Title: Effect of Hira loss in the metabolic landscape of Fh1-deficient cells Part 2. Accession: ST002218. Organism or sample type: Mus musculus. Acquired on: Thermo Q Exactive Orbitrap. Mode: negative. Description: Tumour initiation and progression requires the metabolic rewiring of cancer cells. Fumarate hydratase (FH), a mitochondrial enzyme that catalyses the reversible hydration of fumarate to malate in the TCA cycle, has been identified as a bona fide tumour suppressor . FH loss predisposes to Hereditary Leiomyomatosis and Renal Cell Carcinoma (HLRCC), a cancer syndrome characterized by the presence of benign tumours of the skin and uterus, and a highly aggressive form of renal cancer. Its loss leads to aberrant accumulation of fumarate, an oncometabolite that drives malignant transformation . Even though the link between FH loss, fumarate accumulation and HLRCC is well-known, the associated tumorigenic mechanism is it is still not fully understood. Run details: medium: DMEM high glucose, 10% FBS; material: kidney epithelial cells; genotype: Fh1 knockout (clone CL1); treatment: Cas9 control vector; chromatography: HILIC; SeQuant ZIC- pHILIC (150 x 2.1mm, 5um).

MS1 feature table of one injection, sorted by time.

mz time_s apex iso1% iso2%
588.836 1072 8.7e5 - -
873.379 1072 8.6e5 - -
855.728 1072 8.6e5 - -
383.890 1072 8.5e5 - -
732.093 1072 7.8e5 - -
82.974 1072 7.3e5 - -
767.414 1072 7.2e5 - -
567.831 1072 7.2e5 - -
845.225 1072 6.7e5 78 -
381.881 1072 6.6e5 - -
199.956 1072 5.8e5 - -
825.062 1072 5.3e5 - -
207.953 1072 4.8e5 - -
399.885 1072 4.1e5 - -
185.976 1072 4.0e5 - -
211.953 1072 3.9e5 - -
100.220 1072 3.8e5 - -
767.751 1072 3.8e5 - -
253.927 1072 3.0e5 - -
458.827 1072 2.1e5 - -
628.829 1072 2.0e5 - -
182.923 1072 1.9e5 - -
838.392 1072 1.9e5 - -
163.994 1072 1.7e5 - -
595.818 1072 1.7e5 - -
844.078 1072 1.6e5 - -
91.996 1072 1.4e5 - -
686.277 1073 1.1e6 65 -
860.048 1073 1.1e6 - -
772.246 1073 1.0e6 58 -
580.313 1073 9.6e5 52 -
633.296 1073 9.5e5 61 -
168.962 1073 8.4e5 - -
792.241 1073 8.3e5 78 -
100.002 1073 6.9e5 - -
165.973 1073 6.6e5 - -
895.370 1073 5.8e5 - -
286.891 1073 5.8e5 - -
191.950 1073 5.6e5 - -
878.212 1073 5.2e5 83 -
128.981 1073 5.2e5 - -
230.948 1073 4.4e5 - -
620.814 1073 4.2e5 - -
789.781 1073 3.8e5 - -
359.892 1073 3.5e5 - -
789.741 1073 3.3e5 - -
91.639 1073 2.1e5 - -
109.986 1073 1.9e5 - -
469.852 1073 1.8e5 - -
739.259 1074 9.8e5 63 -
674.799 1074 9.2e5 - -
334.876 1074 8.6e5 - -
822.755 1074 6.6e5 - -
297.915 1074 6.6e5 - -
833.746 1074 6.3e5 - -
727.781 1074 6.2e5 - -
186.972 1074 5.8e5 - -
168.973 1074 5.8e5 - -
100.982 1074 5.6e5 - -
183.984 1074 5.1e5 - -
673.795 1074 4.4e5 - -
515.851 1074 4.2e5 - -
652.817 1074 4.0e5 - -
271.938 1074 3.8e5 - -
420.865 1074 3.6e5 - -
743.259 1074 3.6e5 - -
886.730 1074 3.5e5 - -
760.095 1074 3.5e5 - -
231.943 1074 3.4e5 - -
82.972 1074 2.5e5 - -
816.083 1074 2.0e5 - -
684.108 1074 1.9e5 - -
690.276 1074 1.8e5 - -
842.761 1074 1.5e5 - -
79.866 1074 1.3e5 - -
73.979 1074 1.1e5 - -
431.869 1076 1.1e6 - -
99.006 1076 1.1e6 - -
666.782 1076 1.1e6 - -
663.807 1076 8.5e5 - -
355.902 1076 8.0e5 - -
334.918 1076 7.5e5 - -
495.842 1076 7.2e5 - -
800.771 1076 6.9e5 - -
185.971 1076 6.4e5 - -
100.989 1076 6.1e5 - -
146.980 1076 5.6e5 - -
811.763 1076 5.1e5 - -
315.402 1076 4.8e5 - -
694.805 1076 4.7e5 - -
228.917 1076 4.7e5 - -
747.789 1076 4.6e5 - -
162.981 1076 4.2e5 - -
205.966 1076 4.1e5 - -
788.087 1076 3.6e5 - -
758.784 1076 3.6e5 - -
228.951 1076 3.4e5 - -
73.728 1076 2.1e5 - -
229.026 1076 1.9e5 - -
101.013 1076 1.1e5 - -
162.967 1077 1.1e6 - -
244.963 1077 4.7e5 - -
228.968 1077 4.3e5 - -
705.799 1077 3.2e5 - -
208.954 1077 3.0e5 - -
294.954 1077 2.1e5 - -
169.968 1077 1.6e5 - -
162.953 1078 9.7e5 - -
462.869 1078 8.2e5 - -
486.856 1078 4.3e5 - -
176.976 1078 3.3e5 - -
162.973 1078 2.8e5 - -
100.991 1078 1.8e5 - -
151.958 1078 1.7e5 - -
71.012 1078 8.9e4 - -
257.922 1079 6.2e5 - -
349.391 1079 2.7e5 - -
83.726 1079 2.5e5 - -
100.982 1081 5.1e5 - -
746.746 1081 3.8e5 - -
138.999 1081 3.1e5 - -
818.718 1081 1.5e5 - -
620.784 1082 8.4e5 - -
673.767 1082 8.1e5 - -
567.802 1082 7.1e5 - -
409.357 1082 6.8e5 - -
640.780 1082 5.6e5 - -
726.749 1082 5.5e5 - -
461.838 1082 5.0e5 - -
587.798 1082 4.4e5 - -
662.776 1082 3.8e5 - -
264.909 1082 2.2e5 - -
118.952 1082 2.0e5 - -
668.764 1083 7.5e5 - -
606.790 1083 7.2e5 - -
564.799 1083 3.2e5 - -
670.761 1083 2.9e5 - -
630.771 1083 2.9e5 - -
162.982 1083 2.3e5 - -
418.858 1083 1.7e5 - -
394.860 1085 1.1e6 - -
72.970 1085 1.1e6 - -
750.710 1085 9.4e5 - -
293.899 1085 8.9e5 - -
856.675 1085 8.2e5 - -
328.889 1085 7.2e5 - -
359.871 1085 6.8e5 - -
302.891 1085 6.1e5 - -
392.881 1085 5.3e5 - -
326.909 1085 5.1e5 - -
684.737 1085 4.8e5 - -
622.764 1085 4.7e5 - -
465.835 1085 3.9e5 - -
432.874 1085 3.4e5 - -
481.809 1085 3.2e5 - -
378.866 1085 3.1e5 - -
498.846 1085 3.1e5 - -
502.824 1085 2.1e5 - -
372.878 1086 1.0e6 - -
660.719 1086 9.4e5 - -
284.899 1086 8.6e5 - -
371.847 1086 7.4e5 - -
286.917 1086 7.3e5 - -
766.684 1086 6.5e5 - -
187.934 1086 6.2e5 - -
872.648 1086 5.9e5 - -
272.901 1086 5.3e5 - -
474.807 1086 4.5e5 - -
540.778 1086 4.1e5 - -
309.873 1086 4.1e5 - -
220.945 1086 3.8e5 - -
253.906 1086 3.6e5 - -
166.936 1086 3.4e5 - -
375.845 1086 3.3e5 - -
518.797 1086 3.1e5 - -
312.894 1086 3.0e5 - -
391.843 1086 2.4e5 - -
342.883 1086 2.4e5 - -
662.718 1086 1.8e5 - -
448.847 1086 1.7e5 - -
415.837 1086 1.6e5 - -
180.932 1087 9.8e5 - -
266.914 1087 9.3e5 - -
222.924 1087 8.8e5 - -
594.748 1087 8.0e5 - -
782.659 1087 4.6e5 - -
556.753 1087 4.3e5 - -
472.834 1087 4.3e5 - -
206.929 1087 4.1e5 - -
638.737 1087 4.0e5 - -
379.834 1087 3.5e5 - -
888.622 1087 2.7e5 - -
290.894 1087 2.5e5 - -
180.938 1087 1.7e5 - -
412.832 1087 1.6e5 - -
350.895 1087 1.4e5 - -
594.772 1087 1.1e5 - -
497.783 1087 1.1e5 - -
156.952 1088 1.2e6 - -
161.958 1088 9.8e5 - -
676.694 1088 6.0e5 - -
488.809 1088 5.9e5 - -
344.863 1088 4.4e5 - -
440.803 1088 4.3e5 - -
610.721 1088 4.1e5 - -
798.632 1088 4.0e5 - -
654.711 1088 3.6e5 - -
572.727 1088 3.3e5 - -
490.781 1088 3.2e5 - -
510.790 1088 3.2e5 - -
534.771 1088 3.0e5 - -
550.745 1088 2.9e5 - -
506.755 1088 2.1e5 - -
198.963 1088 2.1e5 - -
716.685 1088 2.0e5 - -
612.720 1088 1.6e5 - -
300.873 1088 1.5e5 - -
776.649 1088 1.1e5 - -
442.782 1090 1.1e6 - -
504.757 1090 8.5e5 - -
586.703 1090 7.3e5 - -
119.002 1090 6.0e5 - -
180.952 1090 5.5e5 - -
244.932 1090 4.7e5 - -
692.667 1090 3.6e5 - -
670.686 1090 3.6e5 - -
526.765 1090 3.3e5 - -
288.875 1090 3.2e5 - -
406.824 1090 3.0e5 - -
196.906 1090 2.8e5 - -
93.001 1090 2.7e5 - -
814.606 1090 2.4e5 - -
626.721 1090 2.4e5 - -
648.703 1090 2.2e5 - -
428.806 1090 2.2e5 - -
626.695 1090 2.2e5 - -
610.747 1090 2.0e5 - -
431.811 1090 1.6e5 - -
328.868 1090 1.6e5 - -
344.841 1090 1.5e5 - -
830.580 1090 1.4e5 - -
158.950 1090 1.4e5 - -
390.851 1090 1.2e5 - -
710.640 1090 1.0e5 - -
216.916 1091 8.5e5 - -
360.798 1091 6.6e5 - -
564.721 1091 6.2e5 - -
400.790 1091 5.5e5 - -
238.898 1091 5.0e5 - -
504.783 1091 4.5e5 - -
269.880 1091 4.2e5 - -
482.736 1091 4.2e5 - -
520.731 1091 4.1e5 - -
580.695 1091 3.1e5 - -
444.781 1091 3.0e5 - -
588.701 1091 2.9e5 - -
566.719 1091 2.5e5 - -
360.837 1091 2.5e5 - -
708.641 1091 2.3e5 - -
391.819 1091 2.2e5 - -
325.847 1091 2.2e5 - -
183.965 1091 2.2e5 - -
284.886 1091 2.0e5 - -
686.659 1091 2.0e5 - -
222.903 1091 2.0e5 - -
114.980 1091 1.9e5 - -
158.970 1091 1.8e5 - -
318.865 1091 1.7e5 - -
513.757 1091 1.6e5 - -
144.954 1091 1.6e5 - -
490.807 1091 1.5e5 - -
506.781 1091 1.4e5 - -
588.765 1091 1.4e5 - -
604.675 1091 1.2e5 - -
346.822 1091 1.0e5 - -
280.850 1091 9.8e4 - -
115.004 1091 8.9e4 - -
264.876 1091 8.6e4 - -
480.738 1092 1.1e6 - -
141.974 1092 9.9e5 - -
292.828 1092 9.7e5 - -
298.862 1092 9.4e5 - -
260.906 1092 8.6e5 - -
97.984 1092 6.3e5 - -
414.766 1092 5.3e5 - -
458.756 1092 4.4e5 - -
436.774 1092 4.3e5 - -
254.872 1092 4.2e5 - -
177.931 1092 4.0e5 - -
422.798 1092 4.0e5 - -
156.913 1092 3.8e5 - -
602.677 1092 3.7e5 - -
374.774 1092 3.5e5 - -
338.816 1092 3.5e5 - -
520.756 1092 3.2e5 - -
496.712 1092 3.1e5 - -
285.854 1092 2.9e5 - -
100.965 1092 2.7e5 - -
398.818 1092 2.4e5 - -
542.739 1092 2.3e5 - -
196.926 1092 2.2e5 - -
242.895 1092 1.7e5 - -
300.860 1092 1.7e5 - -
536.704 1092 1.6e5 - -
582.693 1092 1.6e5 - -
460.755 1092 1.5e5 - -
172.926 1092 1.5e5 - -
498.710 1092 1.4e5 - -
642.695 1092 1.4e5 - -
240.857 1092 1.4e5 - -
210.882 1092 1.4e5 - -
438.772 1092 1.3e5 - -
304.849 1092 1.2e5 - -
407.793 1092 1.2e5 - -
376.810 1092 1.0e5 - -
376.772 1092 1.0e5 - -
808.597 1092 9.7e4 - -
224.884 1092 9.7e4 - -
724.615 1092 9.2e4 - -
362.796 1092 8.6e4 - -
846.554 1092 8.2e4 - -
468.761 1092 8.1e4 - -
74.968 1093 3.5e5 - -
294.826 1093 2.9e5 - -
218.914 1093 1.8e5 - -
116.964 1093 1.7e5 - -
203.908 1093 1.6e5 - -
416.764 1093 1.5e5 - -
618.650 1093 1.1e5 - -
240.890 1093 1.1e5 - -
134.926 1093 1.0e5 - -
137.996 1093 9.9e4 - -
334.897 1095 1.1e6 - -
400.868 1095 7.2e5 - -
174.918 1095 1.5e5 - -
256.864 1095 1.3e5 - -
116.964 1096 1.6e5 - -
122.025 1097 1.1e5 - -
134.047 1100 2.1e5 - -
121.051 1100 8.2e4 - -
96.009 1101 3.3e5 - -
99.009 1101 8.3e4 - -
115.004 1102 1.1e5 - -
219.164 1102 9.9e4 - -
416.842 1103 7.1e5 - -
85.030 1103 4.4e5 - -
456.835 1103 2.6e5 - -
268.925 1103 2.4e5 - -
272.922 1105 3.4e5 - -
312.915 1105 1.8e5 - -
371.847 1105 1.1e5 - -
782.658 1106 8.3e4 - -
80.965 1107 2.6e5 - -
660.719 1109 1.1e5 - -
578.774 1109 1.1e5 - -
98.025 1110 7.6e5 - -
538.780 1110 2.0e5 - -
644.745 1110 1.0e5 - -
129.092 1111 1.2e6 - -
128.035 1111 8.9e5 - -
106.041 1111 1.3e5 - -
83.025 1111 1.3e5 - -
424.830 1111 1.2e5 - -
363.860 1111 8.5e4 - -
94.981 1115 1.0e6 - -
628.771 1115 1.2e5 - -
142.051 1115 1.0e5 - -
89.025 1116 9.5e5 - -
74.991 1116 1.9e5 - -
129.092 1117 1.1e6 - -
73.030 1117 7.1e5 - -
355.873 1119 1.0e5 - -
408.855 1120 9.6e4 - -
452.820 1123 1.0e5 - -
98.025 1124 6.8e5 - -
280.882 1124 1.1e5 - -
73.030 1125 6.9e5 - -
386.847 1125 1.1e5 - -
78.959 1125 9.8e4 - -
98.025 1128 6.6e5 - -
346.854 1128 1.1e5 - -
117.019 1130 4.8e5 - -
370.873 1130 1.2e5 - -
84.009 1132 5.1e5 - -
146.966 1133 1.6e5 - -
334.897 1135 1.1e6 - -
400.868 1135 9.3e5 - -
116.929 1135 7.5e5 - -
98.025 1135 7.2e5 - -
268.925 1135 4.5e5 - -
440.861 1135 2.9e5 - -
506.833 1135 2.1e5 - -
194.906 1135 1.8e5 - -
347.886 1135 1.8e5 - -
312.915 1135 1.8e5 - -
367.882 1135 1.7e5 - -
99.926 1135 1.6e5 - -
612.797 1135 1.4e5 - -
436.845 1138 8.4e4 - -
73.030 1139 6.7e5 - -
